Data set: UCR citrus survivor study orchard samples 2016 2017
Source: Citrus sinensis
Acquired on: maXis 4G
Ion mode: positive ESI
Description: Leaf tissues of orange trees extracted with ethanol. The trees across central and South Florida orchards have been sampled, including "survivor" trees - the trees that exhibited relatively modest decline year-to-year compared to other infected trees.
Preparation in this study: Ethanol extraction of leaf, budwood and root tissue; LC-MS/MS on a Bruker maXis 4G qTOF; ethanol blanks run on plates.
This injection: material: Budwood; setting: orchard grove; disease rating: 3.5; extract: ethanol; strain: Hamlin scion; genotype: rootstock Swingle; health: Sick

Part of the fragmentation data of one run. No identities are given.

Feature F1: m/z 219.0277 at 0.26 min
<Mz>219.0267 200.0435 209.0538 160.9912 101.1233 103.9898 160.0999 155.0277 104.0673 128.0257 164.0376 179.0408 172.1025 190.9503 142.0524 184.0578 191.0262 191.0463 159.0003 116.9861 195.9608 108.9959 146.0345 116.0698 143.9984 156.0700 182.0319 207.0175</Mz>
<relInt>999 310 205 84 82 80 77 69 65 63 63 63 61 61 59 59 59 57 54 52 52 50 50 46 44 44 44 44</relInt>

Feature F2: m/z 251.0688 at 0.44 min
<Mz>198.9646 130.0539 203.9495 158.9837 115.0648 213.0480 217.1297 186.8938 230.0435 214.0672 216.9687 153.8139 204.0912 213.9579 171.0391 208.9241 229.9763 234.9530 249.0939 178.9554 216.9422 195.0339</Mz>
<relInt>999 949 850 774 749 699 699 625 625 575 575 549 549 549 500 500 500 475 475 450 375 325</relInt>

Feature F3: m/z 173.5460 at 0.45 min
<Mz>171.0439 162.0396 150.0182 137.0311 142.9837 157.0417 132.0041 158.9943 129.0250 133.0204 156.9622 145.0560 133.9825 134.9795 119.0166 130.8252 115.0115 152.0516 138.9548 145.0956 161.0228 116.9757 129.1017 131.9234 144.0001 124.9929 158.0088 126.9722</Mz>
<relInt>999 192 142 103 87 84 67 67 64 64 62 57 54 54 52 51 48 46 43 38 38 37 35 35 35 33 33 32</relInt>

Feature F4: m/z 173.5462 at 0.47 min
<Mz>171.0411 162.0349 148.0416 103.9987 161.9989 170.0391 128.9903 149.0433 150.0210 115.0526 86.9568 158.0033 130.0420 116.9641 127.0358 156.9625 169.0164 98.9741 128.0142 152.0209 157.0890 171.0012</Mz>
<relInt>999 255 122 112 109 88 86 78 78 75 73 73 62 60 60 57 55 49 47 44 44 31</relInt>

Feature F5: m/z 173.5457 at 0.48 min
<Mz>171.0436 162.0381 137.0234 119.0182 148.0395 128.0219 108.0736 122.0675 170.0447 159.0022 115.0397 156.9603 139.0351 164.9771 151.0211 101.9857 109.1007 150.0137 85.0270 98.9746 143.0012 145.0369 147.0462 124.9915 90.9809 97.0172 162.9928</Mz>
<relInt>999 572 166 163 133 103 89 86 70 68 65 65 63 63 61 56 56 54 51 51 51 51 47 44 40 40 40</relInt>

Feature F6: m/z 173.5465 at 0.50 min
<Mz>171.0430 162.0362 161.0350 148.0472 150.0106 133.0255 170.0434 116.0306 95.0066 85.0085 89.0634 115.0088 137.1328 151.0341 162.1900 98.9991 127.0451 127.9960 170.9866 142.9850 161.0110 122.0214 155.0116 110.0116 98.9783 157.0156 116.9862 85.0317</Mz>
<relInt>999 138 79 76 67 52 52 49 47 45 43 43 43 39 37 35 35 35 31 30 30 29 29 27 26 24 22 20</relInt>

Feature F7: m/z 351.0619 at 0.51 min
<Mz>203.0268 351.0627 323.0719 263.0489 221.0316 341.0817 245.0406 179.0248 124.9913 349.1448 161.0157 143.0001 160.0761 270.0268 204.0256 222.0392 152.0392 91.0348 185.0164 234.0591 231.0538 205.0343 205.0989 159.0057 209.1674 253.0090 290.0880 317.0467</Mz>
<relInt>999 703 464 395 377 361 227 218 212 212 196 174 137 118 112 112 106 100 96 93 90 84 84 81 78 78 78 78</relInt>

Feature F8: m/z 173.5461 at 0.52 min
<Mz>171.0434 162.0349 172.0436 150.0150 171.0020 154.9963 115.0048 145.0486 142.9826 170.0135 148.0444 170.0429 84.9622 119.0191 133.9784 144.9862 139.0323 155.0669 125.0067 138.9513 146.0612 137.0252 161.0146</Mz>
<relInt>999 209 167 125 125 96 91 79 76 76 69 69 64 61 61 59 56 56 49 47 37 34 32</relInt>

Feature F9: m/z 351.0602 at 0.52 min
<Mz>203.0230 221.0329 351.0590 341.0775 349.1432 160.0795 179.0223 263.0454 185.0153 143.0051 161.0122 323.0698 322.1258 310.1274 177.0048 305.0555 335.0135 289.0939 158.9978 228.1005 220.1561 290.0898 349.0781 291.0765 302.8502 124.9964 329.8957 204.0241</Mz>
<relInt>999 773 694 558 551 339 299 279 202 193 169 163 153 149 136 126 120 113 110 110 106 106 106 103 96 93 93 90</relInt>

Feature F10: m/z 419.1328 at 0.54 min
<Mz>409.1016 203.0226 85.0303 145.0499 263.0427 323.0668 124.9910 234.9929 127.0400 321.0237 185.0143 286.0792 410.1085 204.0303 253.0002 413.1006 341.0696 97.0290 297.9677 354.9046 391.0929 273.0290 128.0431 265.0183 228.9995 152.9508 158.9950 202.9510</Mz>
<relInt>999 541 529 425 354 287 270 270 250 237 216 208 208 204 191 183 179 166 158 146 146 137 133 129 121 117 117 117</relInt>

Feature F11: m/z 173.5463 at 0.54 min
<Mz>171.0452 162.0403 110.0108 148.0400 128.0266 170.0578 139.0398 150.0129 98.9824 161.0132 147.0008 129.0224 141.0344 144.9795 99.0182 143.9844 161.0381 80.9938 118.0288 145.0457 158.8947 158.9982 158.0910 129.9894 158.9361 169.8995 137.0308 137.0090</Mz>
<relInt>999 309 230 185 151 130 124 114 100 98 95 92 90 90 85 85 82 79 79 79 79 79 77 74 71 69 66 63</relInt>

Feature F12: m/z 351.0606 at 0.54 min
<Mz>203.0226 351.0581 177.0096 263.0488 323.0645 185.0137 161.0132 305.0579 341.0833 221.0325 124.9917 160.0798 289.0935 143.0025 245.0340 203.0556 224.9981 183.0316 128.0800 147.0736 145.0529 206.0246 309.1958 347.2569 168.9745 252.9301 191.1215 322.1257</Mz>
<relInt>999 610 418 349 283 269 265 247 233 229 211 196 174 171 164 153 145 134 124 124 120 116 116 116 102 102 94 94</relInt>

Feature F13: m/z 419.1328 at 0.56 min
<Mz>409.1019 286.0790 145.0497 85.0268 203.0197 323.0665 127.0413 263.0447 163.0595 221.0348 185.0128 287.0861 161.0166 410.1137 234.0563 186.9677 341.0756 345.0432 234.9927 128.9687 142.9980 245.0320 253.0028 305.0574 275.0155 171.0037 217.0354 219.0122</Mz>
<relInt>999 975 851 796 496 413 358 351 324 310 262 224 210 210 172 165 162 155 152 138 134 131 127 121 117 114 114 107</relInt>

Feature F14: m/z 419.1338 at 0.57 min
<Mz>409.1038 286.0831 127.0383 145.0516 203.0255 263.0438 85.0283 234.0576 97.0302 221.0324 323.0632 124.9934 341.0747 339.0406 146.0522 410.1122 264.0480 324.0629 86.0328 185.0150 305.0541 365.0862 91.0410 191.1197 286.3498 306.0485 161.0144 411.0955</Mz>
<relInt>999 650 414 375 337 285 273 220 194 193 173 151 149 112 111 107 106 106 102 102 99 96 94 85 75 72 70 67</relInt>

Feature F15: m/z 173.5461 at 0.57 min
<Mz>171.0435 162.0398 157.0200 97.0289 128.0214 161.0169 148.0385 150.0151 85.0322 127.0381 152.1009 163.0405 139.0331 133.0948 171.0159 159.9997 141.0277 146.9934 98.9756 130.0326 115.0066 131.0070 154.1811 156.9613 164.9951 151.8179 84.9606 145.0511</Mz>
<relInt>999 367 109 97 94 86 79 79 73 64 64 60 54 52 52 49 47 47 45 45 43 43 43 43 43 39 37 37</relInt>

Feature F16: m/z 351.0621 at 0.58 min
<Mz>351.0629 203.0233 341.0745 160.0772 221.0363 289.0873 323.0670 263.0440 124.9911 179.0226 185.0118 161.0213 148.0757 158.9969 245.0344 349.1391 143.0019 227.0492 229.0897 305.0494 342.0847 125.0314 231.9726 218.0710 349.1215 161.0878 174.9716 220.0284</Mz>
<relInt>999 519 480 459 441 386 347 338 235 226 190 187 166 154 133 112 103 103 103 103 103 97 97 94 94 91 91 87</relInt>

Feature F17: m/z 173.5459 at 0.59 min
<Mz>171.0423 162.0352 150.0150 148.0402 156.0457 172.0417 128.0259 130.0300 156.9713 133.0139 110.0130 140.0220 139.0403 161.0186 109.1025 151.0267 74.9766 141.0316 143.0021 125.0127 130.0783 158.9990 98.9583 120.0176 140.9901 114.9641 170.9629 97.0289</Mz>
<relInt>999 163 158 94 50 44 42 42 42 39 38 37 36 36 34 34 31 30 30 29 29 29 26 25 25 22 22 21</relInt>

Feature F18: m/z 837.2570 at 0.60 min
<Mz>571.1570 572.1595 365.0742 341.0769 323.0711 185.0140 263.0490 409.1016 305.0561 203.0220 553.1436 438.1028 306.0608 410.1108 98.0993 366.0849 391.1025 486.0266 221.0423 467.1121 311.0954 571.0147 569.2004 245.0372 485.1227 489.0461 554.1599 220.0273</Mz>
<relInt>999 186 134 84 81 72 72 64 56 47 47 42 35 35 35 35 34 31 30 30 27 27 26 24 24 24 24 23</relInt>

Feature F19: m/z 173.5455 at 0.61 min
<Mz>171.0431 162.0360 119.0200 148.0402 158.9951 143.0025 137.0277 161.8215 147.0255 157.0726 98.9765 141.0323 123.0214 139.0252 159.0347 132.0208 97.0281 115.0078 145.0528 101.0072 148.0038 161.0146 134.9950 149.0122 155.9014 127.0356 128.0329 170.9989</Mz>
<relInt>999 302 94 79 66 58 47 43 39 39 34 34 32 32 32 28 27 27 26 25 23 23 21 21 21 20 20 20</relInt>

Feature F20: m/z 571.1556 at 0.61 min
<Mz>571.1558 203.0233 305.0604 438.1100 323.0645 263.0432 409.1061 221.0370 345.2488 365.0703 289.0916 85.0286 377.0741 449.1077 439.1153 383.1094 222.0432 146.9925 183.0979 224.0177 468.1330 413.0154 291.0807 308.9867 383.0778 439.0540 202.0341 236.0601</Mz>
<relInt>999 297 209 204 192 144 135 120 120 105 64 62 56 53 52 48 47 46 45 43 42 41 40 40 38 38 36 35</relInt>

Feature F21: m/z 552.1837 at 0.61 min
<Mz>289.0908 284.1341 286.0842 203.0547 145.0507 290.0933 267.1087 163.0597 409.1017 85.0290 127.0402 268.1131 185.0446 419.1314 323.0693 203.0231 287.0826 410.1176</Mz>
<relInt>999 143 132 111 110 77 61 56 47 40 39 39 33 33 27 27 26 22</relInt>

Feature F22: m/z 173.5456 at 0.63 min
<Mz>171.0429 150.0166 162.0392 133.9798 148.0436 149.8986 157.0433 161.0428 171.1167 80.9937 132.0043 131.9517 162.2015 145.0539 128.0241 97.0255 106.9923 124.9968 74.9761 156.9501 128.0425 161.0119 132.0731 168.0268 132.0288 143.0904 150.9123</Mz>
<relInt>999 145 77 68 63 59 57 57 57 54 54 52 52 50 49 47 45 40 38 38 35 31 30 30 28 23 21</relInt>

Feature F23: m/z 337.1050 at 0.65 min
<Mz>337.1076 277.9122 187.0222 307.7068 159.0257 169.0090 241.9688 259.0948 231.0453 272.8591 174.9843 203.1922 310.0220 291.0642 281.1229 223.0401 293.8807 294.9119 229.0598 234.9644 296.8490 283.9031 281.9634 163.1474 308.9161</Mz>
<relInt>999 110 84 80 68 68 68 63 61 61 59 56 56 54 49 47 44 44 42 42 42 40 35 28 28</relInt>

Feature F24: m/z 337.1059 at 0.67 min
<Mz>337.1087 315.9295 162.9938 195.0112 157.9674 157.0450 160.0525 160.0749 269.9125 294.8904 264.9165 296.9113 335.0676 123.1057 106.0855 312.9292 291.0700 174.1145</Mz>
<relInt>999 137 119 108 93 90 90 90 86 86 79 72 72 68 65 57 54 50</relInt>

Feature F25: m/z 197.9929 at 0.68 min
<Mz>174.9744 176.9825 84.9589 156.9635 192.9816 162.0295 140.9496 157.9968 175.9709 129.0737 168.9819 176.0354 138.9603 171.9605</Mz>
<relInt>999 252 219 215 177 159 149 140 140 131 126 107 103 103</relInt>

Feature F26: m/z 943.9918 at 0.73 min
<Mz>943.9924 941.4831 846.1835 805.0706 677.9070 706.0416 834.3380 393.1768 674.6971 733.0349 801.6525 682.9152 923.9895 509.0022 681.8600 242.9539 420.9571 515.7864 562.7501 663.2402 906.0665 578.6964 763.7430 680.6776 123.1190 812.6429 908.4019 923.6389</Mz>
<relInt>999 131 97 82 68 68 68 65 65 65 62 60 60 57 57 54 54 54 54 54 54 51 51 48 45 45 45 45</relInt>

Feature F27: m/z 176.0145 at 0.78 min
<Mz>158.0011 125.0008 129.0191 122.0254 143.9798 156.9623 147.0052 124.9738 149.0244</Mz>
<relInt>999 365 333 258 258 247 225 193 182</relInt>

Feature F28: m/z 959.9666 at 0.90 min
<Mz>959.9636 957.9839 922.0107 696.3790 903.2953 212.9211 512.5681 411.9576 652.6728 850.1485 686.2209 813.6530 700.9882 754.2855 303.1091 432.8901 789.9816 342.8495 572.4390 807.9677 882.1407 247.9303 265.9948 911.0600 509.9057 677.9797 791.6298 859.2468</Mz>
<relInt>999 500 380 145 135 129 119 103 97 93 84 84 81 81 77 77 77 74 74 74 74 71 71 71 68 68 68 68</relInt>

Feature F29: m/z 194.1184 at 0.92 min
<Mz>194.1210 161.0396 186.9753 179.0492 179.9505 171.0436 155.0807 154.0004 135.0514 165.9971 177.0936 146.9343 96.9946 100.9730</Mz>
<relInt>999 421 175 170 161 156 142 133 123 123 95 90 80 71</relInt>

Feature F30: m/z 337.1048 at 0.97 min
<Mz>337.1092 294.9207 312.8609 175.1548 111.0351 259.0991 318.0552 256.9726 175.0462 276.9214 203.1829 286.9064 310.9117 227.0740 252.9169 275.8921 326.8489 327.1463 335.0637 145.0461 248.0522 252.8787 299.1028 311.9443</Mz>
<relInt>999 309 108 105 99 93 91 85 79 76 68 68 68 65 65 62 62 62 62 59 57 57 54 51</relInt>

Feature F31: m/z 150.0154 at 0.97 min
<Mz>150.0140 103.0433 132.0052 105.0350 146.0309 84.9620 128.0195</Mz>
<relInt>999 133 107 102 102 84 80</relInt>

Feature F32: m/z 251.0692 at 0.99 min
<Mz>251.0701 234.9497 235.9496 220.9140 181.9101 238.0807 200.0491 220.0233 245.9647 99.9853 177.0619 136.0623 221.0685 102.9704 227.0321 87.0098 91.0389 95.0801 233.9263 248.0299 85.0312 216.9411 236.9118 206.0641</Mz>
<relInt>999 352 108 100 92 92 89 89 86 80 75 72 67 64 64 58 58 55 55 55 50 50 50 44</relInt>

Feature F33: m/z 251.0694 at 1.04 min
<Mz>251.0705 234.9482 230.0760 227.0132 186.9337 163.9625 187.0426 134.0419 98.0269 216.9706 127.0381 88.0395 173.9922 185.9736 216.9416 189.1277 206.0734 226.9505</Mz>
<relInt>999 372 197 96 89 84 82 67 65 65 60 55 46 46 46 43 43 43</relInt>

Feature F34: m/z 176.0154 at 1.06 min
<Mz>176.0168 150.0177 158.0074 172.9724 77.0198 125.0046 142.0400 114.9719 81.0334 146.0284</Mz>
<relInt>999 623 402 389 350 324 324 233 208 195</relInt>

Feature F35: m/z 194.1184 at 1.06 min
<Mz>194.1210 161.0402 183.0631 84.9640 155.0530 103.0355 170.0442 153.0578 135.0446</Mz>
<relInt>999 357 142 122 122 118 118 102 93</relInt>

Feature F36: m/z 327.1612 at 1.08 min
<Mz>327.1639 145.0536 239.0721 271.0939 285.1226 85.0292 127.0407 297.1162 217.0527 304.0536 231.0579 143.0809 283.0769 295.0551 259.1066 81.0356 201.0098 228.0778 325.1922 190.0963 211.0729 85.0101 101.0067 165.0717 177.0629 218.0540 152.0104 270.1311</Mz>
<relInt>999 302 247 231 183 150 126 126 121 119 105 90 86 81 78 76 74 69 67 64 64 62 62 62 62 62 59 59</relInt>

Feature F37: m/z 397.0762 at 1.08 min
<Mz>397.0781 127.0397 373.0507 219.0250 263.0762 311.0688 140.0739 149.0610 209.0401 280.0718 378.1222 317.9515 323.3792 344.4088 355.0221 116.9891 121.0649 291.0300 367.0342 372.4518 118.9893 201.9742 382.1155 170.9978 245.0274 233.0905 374.0420 374.8680</Mz>
<relInt>999 265 232 147 147 140 129 122 111 111 111 107 107 103 100 96 96 92 92 88 85 85 85 81 81 77 77 77</relInt>

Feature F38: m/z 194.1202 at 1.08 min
<Mz>194.1177 151.9495 155.0311 137.0511 134.0054 137.0222 136.0528 153.0535 179.0499 187.9376 107.0476 108.9669</Mz>
<relInt>999 128 120 98 95 80 73 73 73 73 69 51</relInt>

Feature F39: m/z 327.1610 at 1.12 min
<Mz>327.1615 271.0957 297.1168 145.0504 285.1061 325.1883 253.0818 185.0554 127.0389 311.1640 271.0717 239.0804 227.0711 153.0686 109.0181 160.0102 204.9916 228.0462 305.9113 182.0794 278.9524 199.0776 241.0466 204.0596 230.0881 86.0351 105.0344 168.0600</Mz>
<relInt>999 176 170 166 150 128 106 98 92 90 88 78 72 70 68 68 64 62 62 60 58 56 56 54 52 50 50 50</relInt>

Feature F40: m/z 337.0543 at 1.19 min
<Mz>337.0564 105.0330 319.1285 172.9638 205.0668 313.0535 119.0415 174.0516 329.1499 160.0414 294.9217 199.0078 300.0665 307.0630 319.0191 145.0585 151.0385 196.9968 220.9424 281.1022 139.0761 268.0601 168.9224 259.0937 116.0701 173.0128 206.9233 85.0276</Mz>
<relInt>999 47 32 29 29 28 26 26 25 24 24 23 23 23 22 21 21 21 20 20 19 19 18 18 17 17 17 15</relInt>

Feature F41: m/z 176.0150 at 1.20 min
<Mz>176.0162 156.9658 138.9496 174.0424 145.0282 157.9775 154.8604 158.0014 113.0018 122.0191 125.0077 149.0193 152.9933 146.0345 158.0536 163.9773 164.1054 154.9887 153.9412 150.0098 159.9673 106.9917 113.9627</Mz>
<relInt>999 891 607 607 540 540 526 486 472 432 432 432 391 378 364 364 351 337 270 256 256 243 243</relInt>

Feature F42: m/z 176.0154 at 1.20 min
<Mz>156.9658 157.9862 173.9685 84.9626 165.0043 152.9397 145.0322 117.9352 109.0639 132.0365 128.0209 141.0904 166.9591 150.0102 125.0078 138.9653 133.0626</Mz>
<relInt>999 888 844 733 733 710 688 599 511 511 488 488 422 400 377 355 289</relInt>

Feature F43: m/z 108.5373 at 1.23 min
<Mz>98.5127 96.0099 97.5132 98.6398 86.9963 86.5043</Mz>
<relInt>999 119 107 73 70 61</relInt>

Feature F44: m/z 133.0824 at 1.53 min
<Mz>133.0828 112.0779 123.0864 97.0102 108.0201 106.0453 105.0760 124.0748 78.9961 119.0492 90.9505 106.0263 121.0652 113.9630</Mz>
<relInt>999 279 152 138 130 112 105 90 87 87 83 80 80 72</relInt>

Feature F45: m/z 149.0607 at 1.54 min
<Mz>149.0602 106.0412 130.0099 117.0167 140.0324 84.0451 135.0403 104.0001</Mz>
<relInt>999 89 50 43 41 40 35 26</relInt>

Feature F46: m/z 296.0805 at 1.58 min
<Mz>163.0401 273.0623 136.0750 252.9643 285.0800 200.0304 264.0558 164.0489 105.0356 197.0256 129.1052 251.0650 272.9689 217.0065 252.1271 173.0987 127.0390 85.0302 167.0125 199.0206 245.0562 273.2982 179.0328 264.2307 123.0463 132.1024 229.0020 141.0202</Mz>
<relInt>999 590 197 156 153 150 150 136 109 101 98 96 96 93 93 90 85 82 79 79 79 79 76 76 74 74 74 71</relInt>

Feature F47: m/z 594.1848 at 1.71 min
<Mz>207.0658 369.1158 594.1898 175.0399 337.1009 351.1162 370.1251 208.0677 177.0555 231.0618 371.1232 334.1599 338.1101 122.8968 382.9449 575.1371 189.1815 429.1095 591.2290 119.0433 136.0668 176.0450 217.1627 478.1527 501.6749 105.0191 115.0411 259.0961</Mz>
<relInt>999 335 217 211 208 113 111 100 76 66 52 48 47 44 44 44 43 43 43 41 41 41 41 41 41 40 40 40</relInt>

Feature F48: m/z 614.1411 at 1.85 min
<Mz>599.1470 614.1422 595.1647 429.0528 457.1133 379.0819 399.0449 307.0623 497.0963 581.1304 459.0590 479.0872 337.0746 527.1163 411.0374 325.0701 441.0411 523.1210 577.1525 600.1362 509.0862 349.0737 192.0746 505.0995 541.1394 495.0566 427.1073 475.1189</Mz>
<relInt>999 681 548 540 453 410 350 323 323 312 307 307 301 285 277 247 215 182 182 179 174 168 166 155 155 152 149 147</relInt>

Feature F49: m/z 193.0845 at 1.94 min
<Mz>193.0831 168.9230 179.0538 133.0571 191.0246 145.0495 135.0474 153.0051 151.0147 161.0647 154.0346</Mz>
<relInt>999 97 88 78 69 66 57 55 47 43 33</relInt>

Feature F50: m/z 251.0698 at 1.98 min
<Mz>206.0833 251.0695 120.0800 188.0735 146.0605 234.0745 207.0800 234.9475 184.1329 246.8327 134.9997 193.0681 183.0353 221.0814 230.0625 248.7427 97.1011 219.0731 230.0821 244.9538 182.9736 244.0761 178.0120 115.0600 164.0676 184.0788 208.0981 211.9869</Mz>
<relInt>999 284 136 108 85 84 75 48 36 29 26 26 25 25 25 25 25 23 23 23 22 22 21 21 21 21 21 21</relInt>

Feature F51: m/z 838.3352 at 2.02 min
<Mz>838.3358 225.1003 810.3448 675.2733 110.0745 820.3233 197.1017 372.1690 657.2577 388.1574 811.3439 836.0383 208.0793 588.2407 459.2063 802.3403 304.1179 576.2440 285.1386 370.1453 175.0690 439.1613 344.1280 725.2034 334.1368 451.1881 217.0843 812.3389</Mz>
<relInt>999 116 88 69 67 62 59 49 49 47 43 43 40 39 38 38 36 36 35 34 33 33 32 32 30 29 28 28</relInt>
